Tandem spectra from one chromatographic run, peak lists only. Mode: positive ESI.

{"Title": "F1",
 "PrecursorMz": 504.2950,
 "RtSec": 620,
 "mz_values": [333.721,333.981,352.958,399.234,400.232,406.321,424.957,457.275,458.278,473.860,500.447,501.340,501.827,502.391],
 "intensity_values": [0.175,0.128,0.128,0.309,0.255,0.107,0.148,1.000,0.114,0.154,0.148,0.175,0.168,0.416]}

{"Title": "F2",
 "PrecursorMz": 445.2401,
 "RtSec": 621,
 "mz_values": [80.949,165.090,167.065,178.113,193.080,203.036,306.946,306.999,341.248,399.242,443.146,443.293,443.335,445.239],
 "intensity_values": [0.067,0.032,0.037,0.051,0.029,0.038,0.048,0.037,0.063,0.107,0.038,0.139,0.139,1.000]}

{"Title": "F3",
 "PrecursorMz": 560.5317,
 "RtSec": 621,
 "mz_values": [101.067,124.066,124.088,146.081,269.978,272.975,284.294,317.135,411.270,495.305,542.346,557.439,558.421,558.669],
 "intensity_values": [0.491,0.596,0.491,0.561,0.473,0.491,0.789,0.526,0.877,0.456,0.614,0.473,1.000,0.702]}

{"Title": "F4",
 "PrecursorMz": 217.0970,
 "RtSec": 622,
 "mz_values": [80.946,82.945],
 "intensity_values": [1.000,0.771]}

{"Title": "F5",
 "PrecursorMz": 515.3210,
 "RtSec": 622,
 "mz_values": [105.071,163.059,198.030,256.266,308.950,344.140,381.288,411.271,428.264,473.261,479.220,512.507,513.339,513.423],
 "intensity_values": [0.651,0.581,0.744,0.697,0.651,0.628,0.674,0.837,0.535,0.558,0.628,1.000,0.883,0.628]}

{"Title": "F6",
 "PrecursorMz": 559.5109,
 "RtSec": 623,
 "mz_values": [87.045,125.124,156.173,188.906,224.064,226.944,457.282,476.961,511.421,515.309,517.326,537.871,556.374,559.516],
 "intensity_values": [0.088,0.080,0.080,0.097,0.088,0.110,0.118,0.129,0.080,0.137,0.072,0.094,0.105,1.000]}

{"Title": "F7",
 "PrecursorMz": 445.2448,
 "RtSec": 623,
 "mz_values": [197.122,206.893,245.110,278.876,278.918,308.974,353.675,398.985,399.227,400.232,427.360,443.289,443.334,445.241],
 "intensity_values": [0.038,0.033,0.035,0.047,0.033,0.050,0.036,0.035,0.088,0.044,0.042,0.182,0.177,1.000]}

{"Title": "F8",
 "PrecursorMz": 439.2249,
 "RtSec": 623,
 "mz_values": [87.040,97.100,98.983,123.039,135.001,203.120,227.196,305.000,329.205,421.354,436.492,437.190,437.237,439.231],
 "intensity_values": [0.757,0.419,0.770,0.432,0.676,0.405,0.581,0.595,0.419,0.581,0.500,0.824,0.595,1.000]}

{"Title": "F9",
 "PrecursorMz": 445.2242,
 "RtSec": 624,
 "mz_values": [80.945,158.944,187.039,207.100,208.892,306.833,318.283,341.177,353.690,359.227,375.006,391.204,443.305,443.333],
 "intensity_values": [0.147,0.132,0.257,0.176,0.132,0.176,0.132,0.191,0.279,0.140,0.154,0.162,1.000,0.787]}

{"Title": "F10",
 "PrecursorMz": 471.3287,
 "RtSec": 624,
 "mz_values": [96.920,116.966,172.980,187.038,274.880,323.109,336.971,353.154,406.336,410.757,468.539,468.978,469.330,471.327],
 "intensity_values": [0.037,0.040,0.037,0.090,0.033,0.050,0.050,0.036,0.047,0.048,0.039,0.040,0.101,1.000]}

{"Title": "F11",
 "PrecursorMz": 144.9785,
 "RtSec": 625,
 "mz_values": [121.964,131.960,144.980],
 "intensity_values": [1.000,0.398,0.221]}

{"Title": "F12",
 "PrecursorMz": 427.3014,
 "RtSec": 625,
 "mz_values": [85.101,129.101,197.187,260.893,300.101,425.167,425.227,425.494,427.303],
 "intensity_values": [0.065,0.052,0.039,0.034,0.048,0.052,0.034,0.029,1.000]}

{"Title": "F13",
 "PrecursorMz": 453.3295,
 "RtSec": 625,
 "mz_values": [156.983,187.012,187.034,188.037,190.899,205.052,222.959,326.949,383.102,408.446,419.197,435.344,451.185,453.335],
 "intensity_values": [0.058,0.101,0.500,0.083,0.063,0.081,0.061,0.071,0.066,0.061,0.063,0.071,0.081,1.000]}

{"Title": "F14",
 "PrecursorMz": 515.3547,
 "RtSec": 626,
 "mz_values": [90.974,101.068,275.153,284.262,410.475,435.348,477.020,479.330,501.180,512.526,513.311,513.415,513.531,515.356],
 "intensity_values": [0.032,0.049,0.036,0.036,0.039,0.033,0.041,0.037,0.043,0.035,0.068,0.033,0.048,1.000]}

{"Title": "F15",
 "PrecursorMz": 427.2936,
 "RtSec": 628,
 "mz_values": [85.099,101.059,149.097,170.041,186.087,191.073,223.114,230.963,276.285,281.124,290.956,357.152,383.272,425.184],
 "intensity_values": [0.412,0.373,1.000,0.529,0.451,0.490,0.451,0.451,0.569,0.863,0.431,0.608,0.588,0.627]}

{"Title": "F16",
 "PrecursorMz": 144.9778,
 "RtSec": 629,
 "mz_values": [121.965,123.962,131.960,144.981],
 "intensity_values": [1.000,0.046,0.229,0.238]}

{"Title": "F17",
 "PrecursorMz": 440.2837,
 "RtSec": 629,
 "mz_values": [88.044,135.118,161.024,176.154,184.890,256.003,260.947,296.331,378.213,401.012,423.371,438.234,438.295,438.507],
 "intensity_values": [0.074,0.089,0.104,0.092,0.080,0.068,0.140,0.104,0.086,0.101,0.098,0.071,0.077,1.000]}

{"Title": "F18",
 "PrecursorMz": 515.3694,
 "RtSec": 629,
 "mz_values": [117.094,247.115,249.181,274.291,283.269,322.999,327.222,369.225,469.310,511.536,512.499,512.550,513.336,513.449],
 "intensity_values": [0.651,0.628,0.838,0.675,0.582,0.605,0.582,0.675,0.744,0.721,0.838,0.582,1.000,0.605]}

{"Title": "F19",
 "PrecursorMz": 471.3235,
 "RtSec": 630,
 "mz_values": [91.979,187.039,211.094,216.930,292.330,305.050,337.240,358.128,381.104,401.008,404.053,405.022,469.328,471.330],
 "intensity_values": [0.046,0.101,0.045,0.039,0.051,0.042,0.049,0.043,0.029,0.029,0.042,0.035,0.055,1.000]}

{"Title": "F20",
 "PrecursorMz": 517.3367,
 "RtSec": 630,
 "mz_values": [89.060,117.092,147.116,278.291,378.968,471.291,479.334,515.190,515.254,515.354,517.337],
 "intensity_values": [0.047,0.040,0.050,0.052,0.048,0.042,0.043,0.050,0.048,1.000,0.316]}

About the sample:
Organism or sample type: Homo sapiens
MS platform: maXis
Study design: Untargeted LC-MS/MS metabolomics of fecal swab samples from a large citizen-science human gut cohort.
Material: feces
Clinical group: unhealthy (not otherwise specified)
Extract: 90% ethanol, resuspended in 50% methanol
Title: AmericanGut3K dataset
Tags: Fecal
